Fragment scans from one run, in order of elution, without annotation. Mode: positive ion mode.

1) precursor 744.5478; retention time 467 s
93.0752	31
187.0799	42
205.0845	46
223.0950	39
224.0965	40
233.0806	74
251.0901	80
269.1061	70
277.1588	30
290.1446	40
460.2661	30
575.3548	36
663.4745	52
684.4741	34
687.4875	54
709.3568	29
742.5388	41
744.5458	100

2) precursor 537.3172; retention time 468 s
181.1225	21
206.0918	24
208.1341	23
234.8884	32
236.1214	25
237.1235	30
264.2716	21
270.2356	22
275.7833	25
283.2903	21
300.2357	32
307.1134	22
329.0939	33
398.2338	18
481.5742	21
497.2884	33
534.3121	28
537.3165	100

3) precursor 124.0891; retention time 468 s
83.9626	6
106.0648	24
107.0714	100
108.0786	25
120.0857	23
122.0999	28

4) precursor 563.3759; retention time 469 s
107.0509	28
107.0867	28
161.0593	30
179.0666	33
197.0786	64
212.7739	31
241.0410	29
280.1102	34
340.1102	49
357.0387	29
391.2034	33
448.2778	39
449.3021	30
451.2325	39
559.5618	32
560.3892	55
561.3879	64
563.3699	100

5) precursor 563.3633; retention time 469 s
179.0701	57
181.1261	33
182.1363	21
197.0807	35
198.0863	30
226.9524	32
237.1357	21
319.1400	24
345.0242	21
391.1990	21
448.2590	34
452.2370	20
503.3374	29
504.3346	24
513.2910	24
560.3913	35
561.3937	37
563.3576	100

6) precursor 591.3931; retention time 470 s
138.9080	27
184.9034	32
210.1142	30
219.1735	27
367.1275	29
371.2423	31
386.3957	35
437.2256	36
461.2263	29
461.2562	34
479.2521	36
480.2680	100
491.9457	34
503.3919	38
549.3731	34
574.4521	39
588.4038	31
589.4176	90

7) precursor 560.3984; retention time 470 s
95.0887	29
121.1107	28
150.1274	29
179.0693	51
180.0712	28
193.0820	49
197.0767	56
236.1241	41
359.1892	28
388.2585	44
444.9545	34
446.2536	49
446.3116	31
448.2696	67
449.2752	34
451.2274	53
558.3760	95
560.3961	100

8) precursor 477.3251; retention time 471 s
108.9516	17
125.0563	16
129.0631	18
147.1186	17
153.0550	92
154.0542	17
182.9025	17
209.0825	19
212.1500	19
215.0296	22
251.0524	24
307.1096	18
331.1584	16
365.1932	53
436.2686	26
475.3253	46
475.4103	21
477.3211	100

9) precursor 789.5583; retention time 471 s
205.0924	48
233.0875	33
235.0949	53
353.1602	30
393.1565	47
495.2496	39
506.2894	41
511.3409	61
548.5520	32
565.3018	100
600.4170	33
603.3614	47
617.3757	33
662.8282	30
677.4120	52
678.4218	31
787.0102	41
787.5820	30

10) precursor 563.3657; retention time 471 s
74.0824	55
135.0806	66
137.0991	71
152.0772	53
158.9670	75
179.0706	100
179.1242	54
197.0790	49
226.0746	58
239.0875	51
243.0752	53
261.1293	62
391.2145	55
503.3414	69
505.3509	86
521.3802	58
522.3259	55
560.3666	63

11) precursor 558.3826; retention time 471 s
108.0809	22
182.0905	23
194.2020	30
208.1375	52
209.1400	25
225.7664	26
236.1277	22
237.1485	34
322.0906	24
391.1281	22
428.2369	22
446.2517	33
447.2589	27
448.2775	63
454.3741	25
510.8181	27
517.3615	27
558.3743	100

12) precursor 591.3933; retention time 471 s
111.0810	26
123.1164	29
172.1296	26
188.0798	28
250.1670	22
270.7296	21
289.1624	23
349.2030	23
388.3070	24
473.3022	22
479.2586	58
480.5391	27
517.3214	23
550.3715	26
589.2816	25
589.3826	39
589.4238	49
591.3857	100

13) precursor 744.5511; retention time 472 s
143.0861	46
189.0926	48
223.0980	41
233.0814	69
251.0924	95
269.1027	100
308.1545	58
403.2107	47
460.2659	41
515.3408	43
572.3989	68
573.3846	47
575.3589	71
687.4901	62
688.4822	50
701.4175	49
709.3769	59
742.5167	61

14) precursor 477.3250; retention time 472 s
113.1274	10
135.0444	12
151.9593	11
153.0552	100
154.0597	20
171.0646	9
187.1500	9
193.0056	12
193.0443	14
212.1440	11
251.0429	17
253.0669	22
330.9482	10
365.1921	63
366.1826	13
393.1457	10
475.2928	24
475.3252	54

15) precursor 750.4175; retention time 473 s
187.0828	5
233.0833	10
251.0877	15
252.0845	5
269.1010	14
463.2385	7
487.1862	5
653.2944	5
653.3293	5
693.3556	20
694.3503	5
695.3369	6
709.3785	100
710.3812	51
711.3801	52
712.3832	25
747.5038	18
748.5045	14

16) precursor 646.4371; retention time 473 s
189.1229	30
205.1221	21
211.0612	20
223.0932	28
234.1483	39
242.1075	19
244.1334	40
262.1391	35
280.1525	24
292.1251	18
418.2582	17
474.2818	29
475.2929	20
534.3026	28
535.3325	22
586.4051	31
590.4003	17
646.4295	100

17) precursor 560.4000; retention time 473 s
163.1108	31
190.1231	69
197.0831	75
208.1331	29
236.1304	92
254.1378	37
276.1101	23
301.2189	25
305.1702	21
306.1996	25
375.3332	23
388.2475	58
389.2503	32
446.2531	26
448.2708	46
500.3709	91
501.3700	36
558.3716	100

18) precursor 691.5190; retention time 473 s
122.0960	8
266.1251	8
280.2896	8
329.2561	8
353.1165	11
391.1696	8
409.2018	8
465.2527	29
474.3156	8
505.3042	11
525.7244	8
577.3761	30
578.3732	19
579.3799	22
580.3831	12
585.0756	8
685.4612	9
689.4958	100

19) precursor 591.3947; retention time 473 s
97.0294	33
135.1175	30
176.9677	35
206.0886	31
253.0587	32
274.2184	34
283.0922	36
330.2533	41
340.1096	29
371.1459	32
394.1487	30
461.2485	50
464.1454	31
479.2701	40
509.2894	31
512.3758	31
589.3950	38
589.4229	100

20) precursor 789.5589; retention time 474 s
161.0915	37
235.0968	82
251.0951	37
279.0837	58
280.0882	41
329.2418	38
435.1702	58
449.2192	66
450.1952	37
505.2707	56
511.3469	38
565.2925	53
600.4112	47
677.4230	100
678.4298	53
729.5179	74
786.5967	42
787.5891	42

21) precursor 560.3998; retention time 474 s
133.0677	23
162.1275	24
163.1119	25
179.0682	42
190.1237	34
191.1246	20
197.0823	100
236.1295	53
252.1183	21
254.1391	47
276.1182	27
388.2413	54
389.2455	31
446.2502	24
448.2683	74
449.2757	27
500.3670	93
501.3729	27

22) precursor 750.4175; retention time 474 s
189.0967	5
223.0951	5
251.0948	13
403.1953	6
431.1101	5
575.3568	6
655.3278	5
687.4803	5
693.3475	18
694.3514	7
695.3438	7
709.3808	100
710.3807	44
711.3782	61
712.3838	25
713.3791	5
747.5008	9
748.4966	9

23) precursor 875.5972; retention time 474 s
231.1043	39
241.0912	68
259.0935	70
261.1046	37
277.1066	54
305.0990	64
323.1130	96
324.1198	42
329.2526	32
644.4141	38
700.4789	42
704.4332	34
755.5139	35
812.5948	49
815.5615	82
815.5684	39
872.6174	70
873.6295	100

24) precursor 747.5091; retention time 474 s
187.0752	9
233.0859	16
251.0922	21
269.0966	8
403.1975	6
515.3412	9
635.3625	7
653.3096	10
687.4840	10
693.3489	31
694.3478	12
695.3394	12
709.3825	100
710.3824	37
711.3790	33
744.5394	6
745.5357	26
747.5068	25

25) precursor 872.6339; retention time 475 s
231.1048	50
241.0839	45
245.0756	33
259.0965	100
277.1060	50
287.0906	38
288.1620	43
323.1145	83
347.1124	37
362.1571	33
397.1858	37
588.3525	35
643.4169	47
701.4936	52
812.5902	35
815.5328	37
815.5800	48
816.5746	35

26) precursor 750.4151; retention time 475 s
117.0946	4
251.0907	8
269.1013	4
331.1455	5
487.1800	4
631.4268	5
653.3282	5
693.3477	31
694.3560	8
695.3492	11
696.3463	8
709.3791	100
710.3845	39
711.3815	43
712.3852	15
713.3829	7
747.5029	5
748.5430	5

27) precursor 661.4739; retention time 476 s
223.1462	31
225.0756	38
327.0751	20
353.2047	24
417.2757	25
437.2091	21
439.2026	21
440.2044	20
464.2709	21
495.2733	21
496.2642	22
547.3226	38
549.3408	43
551.3313	22
599.4475	50
601.4410	31
659.4590	77
661.4673	100

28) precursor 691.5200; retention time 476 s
125.0699	9
175.1328	10
179.0287	9
216.9254	10
334.1467	9
337.1146	11
419.0656	9
421.2484	9
465.2470	10
467.2577	11
577.3741	14
578.3621	16
579.3881	29
580.3801	14
671.4710	9
688.4524	11
689.4965	62
691.5128	100

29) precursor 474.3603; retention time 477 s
67.0492	24
137.1310	18
140.9918	17
171.0622	28
184.8864	18
197.0807	17
251.0422	26
253.0645	22
291.1255	17
305.1754	17
315.1031	19
362.2298	45
363.2344	35
365.1895	50
471.3078	19
471.3532	18
472.2885	18
474.3559	100

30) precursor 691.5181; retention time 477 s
129.9964	12
195.0880	13
281.0770	11
287.0883	11
301.1261	12
431.5221	12
435.3051	12
449.2513	14
465.2347	17
467.2623	21
577.3730	24
578.3729	15
579.3820	26
580.3727	20
679.3947	11
683.4056	11
688.4721	15
689.5021	100

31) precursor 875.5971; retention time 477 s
203.1047	19
241.0865	19
249.1075	13
259.0968	30
277.1078	16
287.0909	19
305.0984	17
323.1146	34
362.1620	16
380.1730	14
588.3740	15
703.4341	15
760.5034	16
812.6025	15
815.5645	24
872.6230	46
873.6239	36
875.5844	100

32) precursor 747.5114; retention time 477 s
162.1244	4
205.0844	5
251.0912	18
252.0957	9
308.1499	4
387.2004	10
635.3774	5
653.3127	11
654.3013	5
693.3502	19
694.3428	7
695.3167	5
695.3717	5
709.3807	100
710.3885	39
711.3776	23
744.5322	7
745.5313	8

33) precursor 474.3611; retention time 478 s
111.1482	19
115.0532	19
121.1041	20
199.0975	21
217.1568	20
249.0674	100
249.8681	21
250.0644	36
250.1070	22
304.0653	22
305.1260	89
306.1416	26
360.2221	24
361.1916	59
361.2591	21
362.1886	41
362.2289	51
472.3524	30

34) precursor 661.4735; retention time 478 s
151.0738	38
179.0681	44
197.0816	28
207.0657	29
225.0762	58
246.1414	30
269.1508	41
292.1483	26
377.1915	34
437.2135	65
439.1930	35
439.2072	29
495.2673	51
549.3334	100
550.3386	51
551.3307	48
601.4391	44
659.4377	36

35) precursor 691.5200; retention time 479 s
217.1081	9
225.7964	9
249.1168	9
256.1235	9
278.0121	9
311.3094	10
413.2603	11
467.2608	12
545.3591	9
571.8764	9
577.3678	26
578.3752	12
579.3746	27
580.4170	9
611.1206	11
689.4912	54
689.5953	10
691.5108	100

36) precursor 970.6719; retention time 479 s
149.0247	18
226.9733	18
263.1467	19
336.1465	21
336.1701	19
372.1784	53
400.1816	20
400.2697	18
401.1834	30
495.2955	44
496.2987	44
497.2815	19
739.4659	22
798.5109	26
799.5168	23
850.5769	22
910.6468	22
970.6620	100

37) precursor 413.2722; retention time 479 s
105.0626	18
107.9629	16
121.0624	17
179.1055	19
184.1481	17
188.8885	25
189.0146	82
190.0088	17
190.0138	16
196.9715	18
244.1935	23
277.0503	18
282.7675	17
301.1389	100
302.1446	16
357.1321	18
367.3063	17
410.4474	23

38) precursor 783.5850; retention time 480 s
189.0156	2
233.0780	2
279.0827	3
282.1811	2
301.1414	11
393.2969	100
394.3001	25
395.3008	4
413.2649	59
414.2675	14
415.2748	4
674.4495	2

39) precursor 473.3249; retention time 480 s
54.9354	12
122.0982	14
133.1077	12
192.9973	14
229.0920	21
249.0674	72
250.0717	33
279.1136	12
305.1284	72
306.1346	26
308.1183	11
361.1926	100
362.1968	29
363.2397	11
407.2440	14
418.2561	12
470.3276	12
470.7767	11

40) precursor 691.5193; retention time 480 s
167.0161	8
208.1108	8
217.0657	9
301.1374	18
303.8777	8
338.1342	9
413.2633	17
465.2353	10
467.2572	22
577.3821	18
578.3764	10
579.3813	27
580.3809	10
631.4142	11
657.3769	8
688.4453	9
689.4944	37
691.5094	100

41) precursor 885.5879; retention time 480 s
167.0264	8
177.1275	9
182.8997	7
269.1455	9
301.1479	9
333.0952	8
346.7932	8
375.2369	8
381.2565	18
413.2637	42
414.2643	12
493.3859	28
494.3816	10
495.2967	100
496.3038	34
691.5037	7
882.0579	8
882.5366	7

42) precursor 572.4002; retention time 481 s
174.1271	23
175.1113	53
202.1218	46
203.1201	23
230.1162	19
230.1206	31
248.1254	100
249.1339	31
266.1377	58
288.1181	27
289.1312	18
348.1447	23
400.2439	65
401.2449	38
460.2649	95
512.3652	71
513.3810	48
514.3810	22

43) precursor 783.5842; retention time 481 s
56.9959	10
122.0997	12
181.8484	10
233.0833	12
235.0976	14
247.9144	11
279.0885	15
279.1533	12
280.0859	17
301.1429	32
328.1763	11
391.2812	94
393.2990	11
413.2636	100
414.2716	18
415.2778	12
505.2846	15
674.4318	11

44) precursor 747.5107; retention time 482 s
205.0928	5
251.0905	20
290.1440	5
333.0752	4
463.2193	7
521.2339	7
625.4468	4
693.3442	24
694.3574	7
695.3472	6
709.3758	100
709.6394	5
710.3801	43
711.3732	18
744.5341	6
745.4972	10
745.5437	8
747.5023	9

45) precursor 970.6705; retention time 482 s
113.0570	57
115.0764	48
118.9082	48
184.8858	47
211.0782	47
220.1078	53
224.8756	45
245.0821	45
282.1816	48
299.2010	50
326.9156	51
356.1828	48
391.2806	48
400.1683	47
418.1996	79
501.3160	50
798.5072	100
910.6382	69

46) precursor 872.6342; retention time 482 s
189.0988	48
213.0927	46
247.8295	49
259.0939	59
277.1080	89
288.0956	45
305.1012	71
316.1407	48
356.2668	47
362.1528	100
379.1714	53
413.2599	66
700.4811	57
701.5094	79
749.1546	48
761.5057	46
812.5942	53
813.6069	46

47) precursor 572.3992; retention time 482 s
105.0714	17
147.1187	20
174.1259	32
175.1108	43
202.1219	99
220.1349	32
230.1205	23
248.1277	63
249.1342	33
266.1393	100
288.1177	25
348.1401	26
400.2457	74
401.2415	20
460.2640	97
461.2703	26
512.3695	68
513.3752	41

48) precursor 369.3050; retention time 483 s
99.0446	100
100.0481	20
121.0622	19
127.0390	80
128.0361	30
129.9848	19
158.0771	20
171.1020	20
177.1052	24
182.0876	25
184.8814	22
185.1208	21
186.1140	20
238.1261	21
243.2114	28
289.1552	21
351.1130	23
367.2144	28

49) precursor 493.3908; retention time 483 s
117.0901	25
127.9055	29
149.0608	25
168.0726	26
184.0831	24
207.0524	26
224.1213	39
257.2231	24
265.7873	27
270.1564	24
290.8091	31
319.7912	28
379.2181	51
381.2557	100
383.2831	23
391.2713	33
406.7858	23
491.3101	34

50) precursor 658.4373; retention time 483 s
179.0679	24
197.0777	27
201.1271	29
207.0633	27
225.0740	100
226.0736	21
274.1443	27
275.1472	24
292.1572	21
310.1639	28
314.1342	25
432.2395	22
489.3049	23
549.3401	73
598.4009	22
600.4058	21
601.4393	58
602.4283	21

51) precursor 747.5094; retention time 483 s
205.0821	4
251.0891	10
269.0965	5
333.0648	6
381.2323	6
387.1839	4
387.2097	5
460.2554	4
653.3202	5
693.3489	16
694.3530	6
709.3793	100
710.3784	26
711.3733	18
744.4938	5
744.5386	13
745.5302	7
747.4983	11

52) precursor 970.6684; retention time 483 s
216.0959	13
244.1621	13
259.1579	22
260.1361	13
354.1654	19
372.1740	17
382.1646	21
400.1720	30
418.1761	17
429.2336	19
515.3978	13
687.4150	14
799.5518	17
850.6089	15
910.6514	20
911.6284	20
912.6143	24
970.6559	100

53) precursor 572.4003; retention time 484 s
175.1149	25
193.1285	17
202.1228	50
203.1262	15
220.1357	45
221.1183	16
230.1162	16
248.1290	100
249.1295	24
266.1409	41
288.1187	16
348.1415	23
400.2420	44
401.2467	19
460.2652	67
461.2755	32
512.3701	37
513.3738	33

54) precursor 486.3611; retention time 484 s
107.0859	9
121.1063	10
143.0172	8
150.0981	8
173.1338	9
185.1173	8
224.1277	9
262.1074	22
321.1127	10
337.6881	9
347.1785	11
374.2290	88
374.2894	9
375.2314	13
467.1609	11
483.2902	25
484.2978	23
486.3545	100

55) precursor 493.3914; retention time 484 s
117.8907	37
139.0839	45
156.0769	48
172.8590	55
190.8798	99
236.8598	42
261.2646	39
269.1337	89
275.8228	50
319.2964	37
330.8435	40
354.7930	41
363.7867	41
381.2585	100
383.2253	50
450.2996	39
490.3311	42
490.4061	58

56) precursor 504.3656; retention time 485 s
95.0537	49
105.0668	50
145.1314	65
178.1666	49
235.0513	99
239.0950	62
243.2119	52
291.1145	48
291.1967	50
292.1145	54
309.1465	53
347.1677	81
348.1801	49
348.1863	51
403.2234	100
461.2817	70
466.8211	58
501.4200	62

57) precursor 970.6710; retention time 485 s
142.9410	53
213.0555	52
280.1788	76
281.1588	76
309.1559	62
327.1707	54
359.1702	84
372.1815	58
400.1717	58
418.1890	61
419.1914	74
449.2680	51
481.2838	66
511.2899	58
626.3811	65
738.4957	100
850.6084	49
910.6434	74

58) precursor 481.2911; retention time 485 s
60.0547	42
106.0648	41
107.0880	43
122.0720	39
125.0721	44
148.1132	100
149.1215	45
166.1254	61
167.1270	55
171.0973	41
176.1080	100
185.8213	41
194.1204	61
222.1075	64
289.2914	38
293.1115	58
371.3728	41
381.3227	38

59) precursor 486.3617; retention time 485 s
99.0872	7
165.0084	7
213.1603	8
233.0162	9
245.1075	9
261.0670	8
261.1168	8
262.1024	19
294.7911	9
321.1232	9
322.1266	9
373.1994	9
374.2303	78
375.1836	9
375.2397	23
377.1900	25
483.2911	15
486.3549	100

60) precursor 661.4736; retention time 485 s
133.0646	28
161.0615	48
179.0719	32
189.0561	18
197.0774	21
207.0635	77
225.0749	100
226.0789	35
243.0871	19
377.1921	35
489.3145	45
490.3203	21
549.3338	48
550.3427	27
551.3240	21
601.4460	86
602.4546	22
658.4974	18

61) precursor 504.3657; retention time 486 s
127.1484	67
158.0025	68
171.0661	43
177.1136	41
264.2425	40
265.0598	100
317.1219	74
321.1260	69
375.2028	45
375.2337	43
377.1825	82
403.2101	46
433.2484	51
434.2635	44
449.0490	52
454.4425	56
501.3482	52
501.3855	62

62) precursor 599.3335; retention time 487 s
122.0941	4
125.0945	4
129.9875	4
161.0191	4
182.0829	5
271.1659	5
311.2924	6
376.3491	4
391.2840	4
413.2556	5
558.3766	4
563.0187	4
567.3624	4
596.2898	4
596.3530	5
596.8926	4
597.3849	4
599.3264	100

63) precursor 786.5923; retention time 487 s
122.0956	39
189.0897	25
207.1026	36
233.0811	61
235.0979	48
251.0919	29
279.0829	100
297.0968	50
505.2770	43
565.3008	39
617.4016	49
674.4593	25
677.4268	54
678.4288	28
729.5344	70
730.5311	35
784.5677	31
786.5832	97

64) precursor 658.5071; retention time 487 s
133.0643	26
161.0590	48
179.0711	17
189.0558	18
197.0784	11
207.0657	58
225.0773	100
226.0807	14
265.0700	12
377.1927	23
378.2033	13
437.2175	15
489.3171	33
546.3797	15
549.3408	26
601.4410	47
602.4499	18
658.4995	32

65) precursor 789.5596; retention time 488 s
187.0767	7
189.0919	8
207.1023	11
233.0818	11
235.0964	18
279.0869	20
280.0924	8
297.0961	7
298.1023	6
505.2754	11
565.3008	6
617.4033	16
618.4142	9
677.4225	13
729.5289	14
786.5723	9
787.5683	8
789.5491	100

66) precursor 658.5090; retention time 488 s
161.0615	26
179.0701	25
180.0734	9
189.0531	17
207.0650	35
225.0753	100
226.0789	12
243.0842	9
377.1938	23
378.1937	9
437.2104	11
489.3151	24
490.3233	9
546.3732	11
549.3382	16
550.3401	8
601.4428	47
602.4449	31

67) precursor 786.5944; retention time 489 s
161.1029	16
189.0901	21
205.0881	19
207.1024	31
217.0865	29
233.0788	17
235.0956	25
251.0931	19
261.0755	24
279.0856	100
280.0923	18
297.0943	16
505.2780	41
617.4035	36
618.4117	20
677.4180	18
729.5251	46
730.5276	18

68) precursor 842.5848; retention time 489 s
233.0772	12
236.9613	11
254.1578	24
273.1476	12
282.1472	26
300.1630	21
328.1535	20
346.1725	30
347.1694	20
498.2825	22
610.4055	24
670.4180	17
723.5340	13
782.5560	23
783.5530	25
784.5964	13
839.5996	12
842.5742	100

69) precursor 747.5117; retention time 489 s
161.0919	7
205.0849	12
206.0910	9
223.0975	7
251.0897	33
269.0967	8
387.2063	9
471.1352	11
633.4329	9
687.4772	9
688.4879	8
693.3565	20
694.3503	7
709.3764	100
710.3817	45
711.3774	15
744.5375	9
745.5215	11

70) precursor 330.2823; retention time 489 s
134.0639	8
202.1358	9
216.1424	7
230.1568	9
240.2723	10
276.3226	8
287.2236	8
300.2350	13
305.1860	8
305.2088	8
314.0374	8
314.2495	70
315.1601	8
315.2565	20
328.1382	8
328.2728	7
328.3004	8
330.2794	100

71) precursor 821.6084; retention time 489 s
158.0987	80
197.9893	80
207.0675	66
228.1206	69
259.0660	66
274.1829	69
292.1864	71
307.1346	70
321.1382	100
341.2163	67
527.1598	74
596.3773	66
717.2181	74
761.6301	73
786.5200	66
818.5771	90
819.5715	67
819.6221	80

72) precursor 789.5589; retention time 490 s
189.0910	16
207.1021	28
217.0862	15
233.0804	21
235.0976	23
251.0915	17
261.0763	13
279.0872	42
280.0907	10
297.0987	12
505.2753	25
565.2958	10
617.4050	29
618.4005	15
677.4258	18
729.5323	26
786.5725	10
789.5484	100

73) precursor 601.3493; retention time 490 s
119.0888	2
147.0903	2
165.0954	2
181.1922	2
235.0512	3
252.9737	2
265.0844	2
284.8133	2
301.1815	2
331.1878	3
366.8074	2
520.2863	2
556.9896	2
575.4069	2
580.2054	2
599.3252	5
599.5512	2
601.3414	100

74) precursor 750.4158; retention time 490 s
205.0818	13
233.0732	10
234.0778	9
251.0903	25
252.0961	10
321.2666	9
688.5078	12
688.5203	12
693.3537	25
694.3492	15
695.3475	11
696.3636	13
709.3782	100
710.3827	68
711.3824	61
712.3792	19
747.4969	10
748.5229	16

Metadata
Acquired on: maXis
Sample: extract: methanol; dose: 10 µM; run type: standard
Data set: NIH Pharmacologically Active Library
